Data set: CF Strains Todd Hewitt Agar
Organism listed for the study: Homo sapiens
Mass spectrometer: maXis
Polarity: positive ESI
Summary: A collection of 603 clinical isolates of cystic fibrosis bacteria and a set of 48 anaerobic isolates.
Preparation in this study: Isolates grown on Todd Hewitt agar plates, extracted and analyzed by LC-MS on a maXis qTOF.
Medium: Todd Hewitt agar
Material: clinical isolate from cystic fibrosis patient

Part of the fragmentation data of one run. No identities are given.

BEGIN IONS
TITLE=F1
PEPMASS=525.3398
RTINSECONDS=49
110.074 13
120.078 12
147.114 16
157.133 15
173.127 13
199.112 12
226.153 14
244.164 51
341.218 100
342.220 22
END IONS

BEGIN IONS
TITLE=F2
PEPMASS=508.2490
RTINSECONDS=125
110.071 100
116.071 62
129.101 24
136.074 30
182.120 19
279.134 69
280.135 32
337.138 24
410.149 20
419.198 22
END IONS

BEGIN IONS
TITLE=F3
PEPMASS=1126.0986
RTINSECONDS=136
160.096 11
176.105 11
188.070 76
189.071 16
203.032 11
205.096 100
206.102 14
425.881 10
922.021 17
923.018 30
END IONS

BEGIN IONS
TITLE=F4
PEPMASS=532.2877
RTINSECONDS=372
119.087 10
120.109 5
133.082 5
134.100 4
135.098 4
303.126 6
375.181 4
437.193 100
438.197 46
439.204 16
END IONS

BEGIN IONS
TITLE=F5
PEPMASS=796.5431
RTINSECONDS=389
81.069 87
136.930 100
164.931 84
256.954 94
270.986 87
413.953 88
437.185 84
563.266 96
703.030 100
796.553 96
END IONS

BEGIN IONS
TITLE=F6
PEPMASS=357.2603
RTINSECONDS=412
115.067 10
146.054 10
191.122 13
213.139 12
217.265 12
263.996 9
266.087 15
267.103 13
293.008 11
357.261 100
END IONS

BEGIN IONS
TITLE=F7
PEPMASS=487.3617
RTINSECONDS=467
95.087 13
115.042 14
132.102 13
234.021 11
263.132 11
272.839 13
377.178 12
433.310 12
437.096 12
487.363 100
END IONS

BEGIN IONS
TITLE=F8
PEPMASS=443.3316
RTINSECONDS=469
97.100 13
128.105 12
129.103 11
160.127 11
162.049 13
254.814 11
321.005 11
355.238 12
441.266 11
443.333 100
END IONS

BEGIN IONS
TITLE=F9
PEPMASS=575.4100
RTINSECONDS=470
116.074 16
211.141 13
212.148 12
216.127 13
304.851 13
315.025 14
383.731 14
424.946 13
474.950 13
575.409 100
END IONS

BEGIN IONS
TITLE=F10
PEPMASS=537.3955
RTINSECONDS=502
135.008 13
240.235 15
307.124 13
330.911 14
363.163 19
364.166 15
441.214 24
497.281 100
516.697 14
537.401 24
END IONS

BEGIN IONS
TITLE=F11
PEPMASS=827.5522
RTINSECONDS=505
131.092 9
167.963 10
353.261 19
354.274 10
366.982 9
497.278 100
497.364 11
498.282 45
499.285 17
501.333 10
END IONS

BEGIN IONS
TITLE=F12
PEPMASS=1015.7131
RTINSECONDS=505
263.257 15
291.985 11
299.050 16
474.166 13
685.433 100
686.436 57
687.447 14
689.555 12
689.827 11
692.456 10
END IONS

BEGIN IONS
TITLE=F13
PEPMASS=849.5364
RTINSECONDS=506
257.206 14
296.257 14
353.264 20
354.280 14
358.227 15
519.263 100
520.261 30
521.264 17
541.062 14
547.560 13
END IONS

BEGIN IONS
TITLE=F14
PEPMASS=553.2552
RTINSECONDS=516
145.085 16
153.173 14
174.033 14
257.206 14
264.032 17
268.277 16
308.734 14
311.193 14
419.188 25
553.258 100
END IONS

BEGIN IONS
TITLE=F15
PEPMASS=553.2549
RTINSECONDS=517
241.234 9
287.093 12
297.273 10
299.172 9
366.323 10
413.294 12
551.291 10
551.496 9
551.659 10
553.255 100
END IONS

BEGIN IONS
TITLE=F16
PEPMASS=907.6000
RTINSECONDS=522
168.112 15
242.289 18
301.112 15
311.257 100
312.260 21
547.474 30
548.474 21
565.485 19
663.452 16
903.567 19
END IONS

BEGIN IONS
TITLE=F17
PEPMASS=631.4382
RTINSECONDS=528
132.986 8
162.052 7
168.141 7
230.235 7
233.176 7
314.996 7
365.274 7
415.257 7
512.889 6
631.442 100
END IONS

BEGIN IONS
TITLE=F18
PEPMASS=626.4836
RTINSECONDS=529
184.073 16
185.081 9
222.975 10
283.262 100
284.267 16
285.301 11
293.076 11
313.196 10
350.868 12
359.092 10
END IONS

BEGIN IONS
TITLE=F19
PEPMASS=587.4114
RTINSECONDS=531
126.097 17
135.003 14
163.050 14
184.978 15
240.158 15
316.148 15
361.303 15
426.205 15
585.371 19
587.413 100
END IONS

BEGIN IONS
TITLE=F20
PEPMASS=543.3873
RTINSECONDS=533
93.074 9
134.999 9
137.137 8
157.087 8
256.261 16
287.006 10
369.229 8
504.389 11
540.532 11
543.386 100
END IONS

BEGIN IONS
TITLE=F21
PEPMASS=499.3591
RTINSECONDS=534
149.955 7
200.133 7
218.075 5
221.159 5
227.102 5
285.271 6
298.000 6
457.060 5
497.313 7
499.359 100
END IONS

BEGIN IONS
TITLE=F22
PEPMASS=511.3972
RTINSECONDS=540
88.078 14
95.081 17
160.192 14
203.134 14
256.263 26
283.263 24
301.208 23
331.149 15
509.344 24
511.395 100
END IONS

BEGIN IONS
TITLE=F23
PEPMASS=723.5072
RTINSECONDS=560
164.009 7
218.050 6
326.275 7
382.295 8
495.259 9
560.510 7
663.460 7
679.470 14
685.434 100
686.433 23
END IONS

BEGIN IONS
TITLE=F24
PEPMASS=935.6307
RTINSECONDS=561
311.256 69
312.261 24
330.271 34
339.287 100
357.309 29
575.497 28
576.506 18
576.514 17
593.518 17
594.525 19
END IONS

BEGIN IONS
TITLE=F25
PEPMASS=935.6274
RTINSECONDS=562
237.226 18
311.259 88
329.267 47
339.290 100
340.293 38
357.302 21
575.504 33
576.504 34
593.511 55
594.522 25
END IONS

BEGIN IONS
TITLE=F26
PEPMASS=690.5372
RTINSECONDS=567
135.122 25
184.072 100
325.276 15
339.287 48
364.259 24
549.494 22
550.496 16
551.491 27
687.438 46
688.444 29
END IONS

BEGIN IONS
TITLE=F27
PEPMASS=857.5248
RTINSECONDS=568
103.034 11
173.100 10
191.120 11
241.046 12
377.340 13
441.254 12
603.281 12
720.522 12
848.478 12
857.522 100
END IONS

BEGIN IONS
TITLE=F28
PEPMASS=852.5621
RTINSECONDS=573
257.211 100
258.220 26
285.241 27
311.256 52
311.309 23
312.263 24
321.992 28
446.900 25
493.426 74
494.431 31
END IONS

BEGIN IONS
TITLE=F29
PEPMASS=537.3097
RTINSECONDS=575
89.062 2
192.071 2
256.263 2
281.308 2
282.284 5
283.271 3
401.155 2
426.130 2
529.237 2
537.310 100
END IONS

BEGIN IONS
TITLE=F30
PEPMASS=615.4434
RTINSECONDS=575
101.074 6
103.082 9
144.076 6
151.032 7
174.108 6
231.146 6
529.383 6
611.889 6
613.404 7
615.444 100
END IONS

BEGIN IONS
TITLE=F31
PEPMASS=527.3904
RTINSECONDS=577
133.109 4
289.101 5
311.980 4
312.292 4
360.181 5
458.816 4
524.332 4
524.601 5
525.406 4
527.389 100
END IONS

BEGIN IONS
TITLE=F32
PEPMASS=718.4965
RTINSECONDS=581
164.005 19
184.074 41
194.998 20
251.233 23
265.245 21
296.262 38
325.273 100
326.279 23
551.337 20
576.504 21
END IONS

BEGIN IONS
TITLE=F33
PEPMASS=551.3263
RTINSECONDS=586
111.118 5
121.102 4
176.066 4
313.175 4
313.312 4
337.226 5
419.326 4
490.058 5
530.350 5
551.326 100
END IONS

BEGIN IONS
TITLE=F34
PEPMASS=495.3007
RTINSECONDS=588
85.063 7
93.067 7
103.094 8
109.066 6
150.077 7
272.970 6
308.109 6
314.239 7
492.367 6
495.303 100
END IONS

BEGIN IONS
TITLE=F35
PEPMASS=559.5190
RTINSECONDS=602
88.047 19
162.049 18
284.231 24
402.986 19
434.859 20
443.315 19
513.421 19
556.382 17
557.442 45
559.518 100
END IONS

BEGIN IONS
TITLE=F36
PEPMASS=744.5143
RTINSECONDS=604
120.967 14
184.074 24
195.002 23
215.126 15
273.183 15
322.270 23
325.275 100
326.275 52
333.222 14
576.946 15
END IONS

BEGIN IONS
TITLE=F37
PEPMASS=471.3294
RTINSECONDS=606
175.104 14
187.784 18
200.091 15
207.083 14
266.993 13
351.259 13
469.120 18
469.385 100
469.456 22
471.328 60
END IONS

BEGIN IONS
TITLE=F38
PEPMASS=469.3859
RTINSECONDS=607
80.057 10
142.065 10
151.086 10
213.258 10
223.008 14
270.246 12
385.310 10
408.363 10
467.248 10
469.383 100
END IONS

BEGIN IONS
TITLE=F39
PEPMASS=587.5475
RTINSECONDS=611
93.034 8
118.085 9
120.977 10
291.183 8
294.128 8
432.081 8
459.387 8
498.281 8
524.970 8
587.545 100
END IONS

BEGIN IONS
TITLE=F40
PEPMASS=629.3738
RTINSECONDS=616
132.988 13
162.886 12
237.121 10
239.124 11
248.144 15
320.322 12
329.257 12
587.437 11
627.296 15
629.375 100
END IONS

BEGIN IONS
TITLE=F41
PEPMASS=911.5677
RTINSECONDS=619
247.160 9
253.106 9
290.885 9
340.291 9
415.232 9
423.430 9
673.049 10
747.497 9
909.554 18
911.566 100
END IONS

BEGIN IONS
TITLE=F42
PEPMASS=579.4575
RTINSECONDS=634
281.295 66
282.277 100
283.282 37
285.240 23
293.206 28
299.306 47
537.537 25
577.340 18
577.449 54
579.463 40
END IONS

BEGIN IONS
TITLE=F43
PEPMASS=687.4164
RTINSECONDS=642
107.082 7
111.114 8
176.067 7
188.900 8
205.059 7
284.764 7
339.287 12
543.242 7
685.436 35
687.413 100
END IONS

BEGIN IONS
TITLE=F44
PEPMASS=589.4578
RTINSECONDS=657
158.964 10
233.176 11
245.127 10
291.214 10
298.948 12
335.232 10
451.957 11
573.051 10
577.839 10
587.546 100
END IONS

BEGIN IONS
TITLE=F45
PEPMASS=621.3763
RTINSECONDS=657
104.999 12
313.177 100
313.224 13
315.278 14
473.200 12
553.382 80
554.393 39
555.391 16
619.367 48
619.469 12
END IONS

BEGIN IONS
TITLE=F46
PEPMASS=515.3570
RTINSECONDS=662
228.958 18
249.118 17
256.261 23
257.265 23
283.264 31
284.281 21
415.095 17
469.310 17
512.495 20
515.357 100
END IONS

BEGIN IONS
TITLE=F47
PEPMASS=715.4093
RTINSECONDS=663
184.081 15
185.985 15
371.037 16
531.985 16
647.429 27
661.363 15
669.404 100
669.498 19
670.406 65
671.402 23
END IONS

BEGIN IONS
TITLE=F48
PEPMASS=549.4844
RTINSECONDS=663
184.889 6
263.197 16
264.206 6
282.283 6
313.179 100
313.235 7
314.179 8
372.279 6
546.782 6
547.437 6
END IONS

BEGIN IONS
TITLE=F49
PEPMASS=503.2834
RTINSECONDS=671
79.055 18
170.968 14
176.062 24
184.889 13
305.140 13
357.253 18
415.217 14
457.275 24
501.300 14
503.280 100
END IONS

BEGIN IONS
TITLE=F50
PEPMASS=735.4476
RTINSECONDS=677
169.039 23
176.072 20
177.078 21
312.051 27
319.999 19
497.284 20
608.485 19
635.053 20
733.424 19
735.456 100
END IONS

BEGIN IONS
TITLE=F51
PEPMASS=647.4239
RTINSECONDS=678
120.986 16
132.153 22
135.002 25
367.257 19
371.152 17
535.292 21
536.305 22
591.356 18
633.950 17
647.427 100
END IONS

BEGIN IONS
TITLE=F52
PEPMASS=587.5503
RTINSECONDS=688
55.003 6
135.002 7
176.068 6
188.909 6
256.908 7
256.933 6
283.261 6
291.691 6
311.273 6
587.549 100
END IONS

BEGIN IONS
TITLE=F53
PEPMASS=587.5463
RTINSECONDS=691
135.001 13
176.064 8
242.282 5
284.274 7
351.132 5
409.963 5
461.337 5
468.783 7
505.031 5
587.549 100
END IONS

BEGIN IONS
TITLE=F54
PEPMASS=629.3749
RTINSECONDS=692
109.110 4
135.002 5
158.965 7
161.883 4
176.063 8
230.987 3
270.935 4
359.018 4
627.516 4
629.375 100
END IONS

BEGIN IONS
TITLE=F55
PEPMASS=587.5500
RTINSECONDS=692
90.996 7
156.988 6
158.965 8
176.070 7
184.892 12
269.866 7
311.300 12
399.272 6
585.505 9
587.548 100
END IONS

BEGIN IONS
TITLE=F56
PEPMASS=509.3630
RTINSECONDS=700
135.004 22
162.060 14
256.263 18
270.977 16
283.262 32
283.313 12
310.311 14
469.380 13
506.463 16
509.366 100
END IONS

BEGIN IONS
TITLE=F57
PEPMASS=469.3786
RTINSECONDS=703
135.005 74
176.067 100
201.079 67
209.070 81
210.052 70
295.200 70
339.141 66
427.301 74
467.253 70
467.536 73
END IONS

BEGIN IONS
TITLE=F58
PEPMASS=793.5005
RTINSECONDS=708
209.136 15
213.113 14
218.922 16
226.948 24
470.282 14
497.301 14
725.518 100
726.519 69
727.538 26
772.030 15
END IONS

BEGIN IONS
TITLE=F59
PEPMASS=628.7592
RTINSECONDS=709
85.095 19
87.059 14
117.092 16
157.101 14
186.121 14
530.381 43
560.365 14
584.544 14
586.439 100
587.438 39
END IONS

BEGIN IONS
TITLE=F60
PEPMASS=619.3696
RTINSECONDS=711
272.179 15
415.208 14
474.309 30
574.346 15
605.271 16
616.580 18
617.414 14
617.584 17
617.782 14
619.363 100
END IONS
